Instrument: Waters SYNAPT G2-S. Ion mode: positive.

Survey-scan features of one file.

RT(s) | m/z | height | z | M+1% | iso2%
570 | 803.4999 | 1.4e4 | - | - | -
570 | 813.5183 | 1.4e4 | - | - | -
570 | 694.9325 | 1.2e4 | - | - | -
570 | 799.4970 | 1.2e4 | - | - | -
570 | 760.5840 | 1.2e4 | - | - | -
570 | 740.4560 | 9.6e3 | 2 | 87 | -
570 | 661.4091 | 9.4e3 | - | - | -
570 | 642.3999 | 9.3e3 | - | - | -
570 | 830.5290 | 9.2e3 | - | - | -
570 | 843.5426 | 9.0e3 | - | - | -
570 | 805.0036 | 9.0e3 | - | - | -
570 | 715.4332 | 8.9e3 | - | - | -
570 | 767.8162 | 8.4e3 | - | - | -
570 | 736.0552 | 8.1e3 | - | - | -
573 | 737.4694 | 2.6e4 | - | - | -
573 | 709.4402 | 2.5e4 | - | - | -
573 | 759.4752 | 2.4e4 | - | - | -
573 | 768.4775 | 2.3e4 | 1 | 55 | 67
573 | 810.5198 | 2.2e4 | - | - | -
573 | 695.4315 | 2.2e4 | - | - | -
573 | 762.4822 | 2.1e4 | 1 | 60 | 88
573 | 746.4682 | 2.0e4 | - | - | -
573 | 727.4461 | 2.0e4 | - | - | -
573 | 776.4880 | 1.9e4 | - | - | -
573 | 806.5095 | 1.8e4 | - | - | -
573 | 765.4764 | 1.8e4 | - | - | -
573 | 715.4633 | 1.7e4 | - | - | -
573 | 745.4579 | 1.7e4 | 2 | 61 | -
573 | 680.4218 | 1.7e4 | - | - | -
573 | 679.4286 | 1.7e4 | - | - | -
573 | 835.5254 | 1.7e4 | 1 | 70 | 66
573 | 672.4225 | 1.7e4 | 2 | 54 | -
573 | 801.5097 | 1.7e4 | - | - | -
573 | 736.4699 | 1.6e4 | - | - | -
573 | 831.5230 | 1.6e4 | - | - | -
573 | 673.4236 | 1.6e4 | - | - | -
573 | 809.5152 | 1.5e4 | - | - | -
573 | 651.3988 | 1.5e4 | - | - | -
573 | 783.5072 | 1.5e4 | - | - | -
573 | 692.4283 | 1.5e4 | - | - | -
573 | 705.4360 | 1.5e4 | 2 | 75 | -
573 | 814.5149 | 1.5e4 | - | - | -
573 | 683.4173 | 1.5e4 | - | - | -
573 | 840.5287 | 1.4e4 | - | - | -
573 | 845.5316 | 1.4e4 | 1 | 65 | -
573 | 738.9605 | 1.4e4 | - | - | -
573 | 794.4930 | 1.4e4 | - | - | -
573 | 650.4078 | 1.4e4 | - | - | -
573 | 732.4548 | 1.4e4 | - | - | -
573 | 754.4839 | 1.3e4 | - | - | -
573 | 671.4179 | 1.3e4 | - | - | -
573 | 669.4185 | 1.3e4 | - | - | -
573 | 659.4117 | 1.2e4 | - | - | -
573 | 701.4316 | 1.2e4 | 2 | 92 | -
573 | 723.9540 | 1.2e4 | - | - | -
573 | 833.0318 | 1.1e4 | 2 | 88 | -
573 | 660.4146 | 1.1e4 | - | - | -
573 | 815.5010 | 1.1e4 | - | - | -
573 | 713.9461 | 1.1e4 | - | - | -
573 | 787.4893 | 1.0e4 | - | - | -
573 | 742.9659 | 1.0e4 | - | - | -
573 | 833.5189 | 9.8e3 | 2 | 77 | -
573 | 677.4163 | 9.6e3 | - | - | -
573 | 727.9570 | 9.4e3 | - | - | -
573 | 708.7822 | 9.3e3 | 3 | 112 | -
573 | 786.5988 | 9.1e3 | - | - | -
573 | 737.8667 | 9.0e3 | - | - | -
573 | 734.2791 | 9.0e3 | - | - | -
573 | 778.4808 | 8.9e3 | - | - | -
573 | 739.1230 | 8.8e3 | 3 | 166 | -
573 | 763.9796 | 8.8e3 | - | - | -
573 | 728.7908 | 8.6e3 | - | - | -
573 | 685.7549 | 7.7e3 | - | - | -
573 | 813.0093 | 7.5e3 | - | - | -
573 | 657.9115 | 7.4e3 | - | - | -
573 | 739.2838 | 7.2e3 | - | - | -
579 | 724.4484 | 2.6e4 | - | - | -
579 | 730.4552 | 2.3e4 | 2 | 48 | -
579 | 766.4916 | 2.2e4 | 1 | 58 | -
579 | 788.4993 | 2.1e4 | 2 | 60 | -
579 | 711.4480 | 2.1e4 | - | - | -
579 | 811.5097 | 2.0e4 | 2 | 58 | -
579 | 826.5188 | 2.0e4 | 1 | 56 | -
579 | 812.5029 | 2.0e4 | - | - | -
579 | 719.4532 | 2.0e4 | 2 | 44 | -
579 | 720.4551 | 2.0e4 | - | - | -
579 | 783.4841 | 2.0e4 | - | - | -
579 | 674.4206 | 1.9e4 | 1 | 70 | 73
579 | 734.4577 | 1.9e4 | - | - | -
579 | 758.4833 | 1.9e4 | 1 | 41 | 94
579 | 685.4311 | 1.8e4 | - | - | -
579 | 805.5056 | 1.8e4 | - | - | -
579 | 778.4924 | 1.8e4 | - | - | -
579 | 800.5021 | 1.8e4 | - | - | -
579 | 699.4327 | 1.8e4 | - | - | -
579 | 796.5021 | 1.8e4 | 2 | 65 | -
579 | 698.4376 | 1.7e4 | 2 | 49 | -
579 | 817.5174 | 1.7e4 | - | - | -
579 | 777.4986 | 1.7e4 | - | - | -
579 | 756.4652 | 1.7e4 | - | - | -
